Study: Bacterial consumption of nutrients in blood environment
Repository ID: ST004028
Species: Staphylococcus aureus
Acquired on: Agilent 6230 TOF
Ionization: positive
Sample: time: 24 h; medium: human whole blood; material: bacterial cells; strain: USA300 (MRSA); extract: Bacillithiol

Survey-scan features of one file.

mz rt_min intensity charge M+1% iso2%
115.123 5.57 5.6e5 - - -
102.128 5.60 2.8e5 1 7 -
122.093 5.62 9.9e5 1 9 -
204.126 5.63 9.8e5 1 11 -
226.109 5.63 6.4e4 - - -
128.108 5.63 6.3e4 - - -
146.070 5.70 1.5e5 - - -
546.357 5.72 8.5e4 - - -
180.102 5.82 1.3e5 - - -
163.087 5.85 2.5e5 - - -
430.918 5.93 8.3e4 1 9 3
199.993 5.93 7.3e4 - - -
518.326 5.98 3.5e5 1 27 -
226.955 5.98 2.5e5 - - -
498.905 5.98 6.8e4 1 10 -
104.107 6.00 4.2e6 - - -
105.106 6.00 3.6e5 1 6 -
294.943 6.02 1.1e5 - - -
546.357 6.07 1.0e5 1 29 7
362.931 6.08 1.0e5 - - -
173.032 6.10 1.8e5 1 7 -
158.966 6.10 1.5e5 1 3 -
173.074 6.10 5.9e4 1 9 -
544.341 6.17 5.8e4 - - -
190.048 6.18 1.7e5 - - -
542.326 6.28 6.2e4 1 28 -
496.344 6.33 6.1e4 1 25 5
518.326 6.35 5.6e5 1 27 6
586.313 6.35 1.7e5 1 28 6
116.071 6.37 6.8e4 - - -
154.060 6.45 2.8e5 1 9 -
132.077 6.47 5.0e5 1 6 -
81.032 6.55 1.1e6 1 4 -
90.977 6.55 4.2e5 - - -
64.017 6.56 2.1e6 - - -
173.074 6.56 6.0e4 - - -
105.043 6.58 2.8e6 1 5 -
122.059 6.58 2.6e6 1 6 -
132.004 6.58 2.9e5 1 4 -
149.020 6.60 1.2e5 - - -
139.075 6.63 6.0e5 - - -
65.019 6.63 5.7e4 - - -
116.072 7.11 1.2e5 - - -
701.497 7.13 6.1e5 1 40 9
717.470 7.13 4.0e5 1 42 17
242.930 7.13 9.1e4 1 4 -
60.077 7.30 6.9e4 - - -
174.941 7.36 6.9e4 - - -
188.133 7.45 8.1e4 - - -
106.952 7.63 2.3e5 - - -
147.980 7.63 1.4e5 - - -
258.905 7.65 6.5e4 1 5 -
190.919 7.85 8.4e4 - - -
204.128 7.86 7.0e5 1 11 2
200.073 7.88 4.1e5 1 9 9
190.917 7.88 7.7e4 - - -
162.117 7.93 1.0e6 - - -
81.992 7.93 1.9e5 - - -
163.104 7.93 1.1e5 - - -
106.049 8.03 8.9e4 - - -
229.162 8.03 6.4e4 - - -
164.996 8.03 6.4e4 - - -
161.143 8.03 6.3e4 - - -
131.167 8.06 8.1e4 - - -
141.119 8.06 6.2e4 - - -
146.075 8.06 6.2e4 - - -
180.106 8.06 6.0e4 - - -
98.012 8.06 5.7e4 - - -
158.045 8.20 2.5e5 - - -
163.092 8.21 1.0e5 - - -
273.128 8.23 7.7e5 1 12 9
140.072 8.23 4.8e5 1 7 -
257.153 8.23 3.3e5 - - -
181.100 8.23 7.0e4 - - -
156.046 8.25 3.3e6 1 6 -
118.088 8.25 8.4e5 - - -
177.139 8.30 1.2e5 1 11 -
176.134 8.36 6.9e4 - - -
141.117 8.46 6.5e4 - - -
274.881 8.46 5.9e4 - - -
162.110 8.48 6.6e5 - - -
399.121 8.48 1.5e5 - - -
146.114 8.51 1.2e6 1 9 -
200.066 8.51 2.9e5 1 9 8
60.075 8.51 5.7e4 - - -
200.075 8.53 2.7e5 1 8 9
163.109 8.53 6.3e4 - - -
155.044 8.56 1.4e5 - - -
161.133 8.56 9.6e4 - - -
122.929 8.60 5.1e5 - - -
399.128 8.60 1.5e5 - - -
254.169 8.60 8.4e4 - - -
182.064 8.63 1.0e5 1 10 -
124.927 8.63 7.8e4 - - -
188.134 8.73 8.8e4 - - -
177.142 8.80 6.5e4 - - -
156.047 8.85 4.1e6 1 7 8
273.130 8.85 1.7e6 1 13 9
118.090 8.85 1.2e6 - - -
140.073 8.85 1.8e5 1 6 -
257.155 8.85 1.4e5 - - -
247.245 8.85 9.1e4 - - -
119.100 8.85 7.8e4 - - -
191.182 8.90 1.7e5 1 12 -
206.893 8.91 1.0e5 - - -
371.249 8.93 3.8e5 1 21 4
229.162 9.00 5.6e5 1 13 2
229.153 9.01 5.8e5 1 13 -
206.884 9.05 1.0e5 - - -
124.918 9.05 7.7e4 - - -
290.855 9.06 5.9e4 - - -
279.110 9.15 9.4e4 1 14 11
241.154 9.18 1.1e6 1 15 2
279.120 9.20 9.5e4 - - -
241.163 9.25 1.1e6 1 15 2
200.076 9.25 8.4e5 1 8 8
415.281 9.25 1.1e5 - - -
162.119 9.26 1.8e6 1 9 1
162.110 9.28 1.8e6 1 9 1
200.066 9.28 8.3e5 1 8 8
415.272 9.28 1.0e5 1 25 -
182.065 9.30 2.0e5 1 8 -
144.108 9.30 8.3e4 1 9 -
182.055 9.31 2.0e5 - - -
144.098 9.31 8.6e4 1 10 -
533.283 9.36 7.0e4 2 60 -
533.291 9.38 7.0e4 2 60 -
491.309 9.40 2.8e5 2 57 -
943.635 9.40 1.0e5 1 58 24
491.301 9.41 2.8e5 2 59 -
367.238 9.41 9.0e4 - - -
160.130 9.50 1.3e6 1 10 -
254.160 9.50 1.9e5 - - -
141.110 9.50 5.7e4 - - -
160.140 9.51 1.3e6 1 10 -
81.984 9.55 3.0e5 - - -
98.004 9.55 9.3e4 - - -
81.991 9.56 3.0e5 - - -
79.993 9.58 3.8e6 - - -
97.008 9.58 2.5e6 1 4 7
254.170 9.58 1.9e5 - - -
273.084 9.58 1.5e5 1 15 9
97.001 9.60 2.6e6 - - -
273.074 9.60 1.5e5 1 14 10
399.121 9.60 1.5e5 - - -
79.986 9.63 3.9e6 1 3 -
146.114 9.63 2.2e6 1 9 1
155.044 9.63 1.7e5 - - -
184.071 9.63 9.6e4 - - -
146.124 9.65 2.1e6 1 9 1
138.036 9.65 5.1e5 - - -
80.995 9.65 1.0e5 - - -
184.082 9.65 9.7e4 1 10 9
101.067 9.68 2.3e5 - - -
98.999 9.68 2.0e5 - - -
138.028 9.76 5.4e5 - - -
121.011 9.76 3.6e5 - - -
106.946 9.76 1.3e5 - - -
121.019 9.80 3.4e5 - - -
267.120 9.80 8.0e4 1 16 -
131.158 9.81 1.4e5 - - -
267.109 9.81 8.0e4 1 15 -
147.973 9.81 7.5e4 - - -
229.153 9.85 7.7e5 1 13 2
121.044 9.85 5.3e5 - - -
229.163 9.86 7.5e5 1 13 -
130.155 9.98 1.3e6 - - -
60.048 9.98 1.5e5 - - -
241.161 10.25 6.3e5 1 15 -
105.113 10.26 1.2e6 1 7 1
207.212 10.31 5.9e4 1 13 -
104.110 10.38 1.7e7 - - -
273.081 10.56 1.1e5 1 15 9
427.101 10.61 1.1e5 1 17 12
214.057 10.61 9.3e4 2 19 -
235.125 10.64 1.3e6 1 14 1
162.114 10.64 6.4e4 - - -
307.091 10.66 2.1e6 2 27 -
613.165 10.66 1.4e6 1 27 15
651.119 10.71 1.5e5 1 27 22
226.161 10.74 1.9e5 1 14 -
635.146 10.74 1.7e5 1 28 15
149.134 10.83 1.0e5 - - -
149.131 10.84 1.0e5 - - -
155.055 10.93 1.2e5 - - -
132.145 10.98 6.3e4 - - -
122.927 10.98 5.6e4 - - -
60.081 11.06 2.6e5 1 5 -
58.067 11.08 6.9e4 - - -
207.211 11.09 4.0e5 1 12 -
243.189 11.09 1.8e5 1 14 34
104.110 11.11 2.4e7 1 8 1
152.120 11.18 6.3e4 - - -
147.980 11.23 6.2e4 - - -
106.952 11.26 9.0e4 - - -
75.101 11.28 3.1e5 - - -
115.125 11.28 1.3e5 - - -
74.101 11.29 6.2e6 1 5 -
79.994 11.29 2.5e6 1 3 8
97.010 11.29 1.7e6 1 4 8
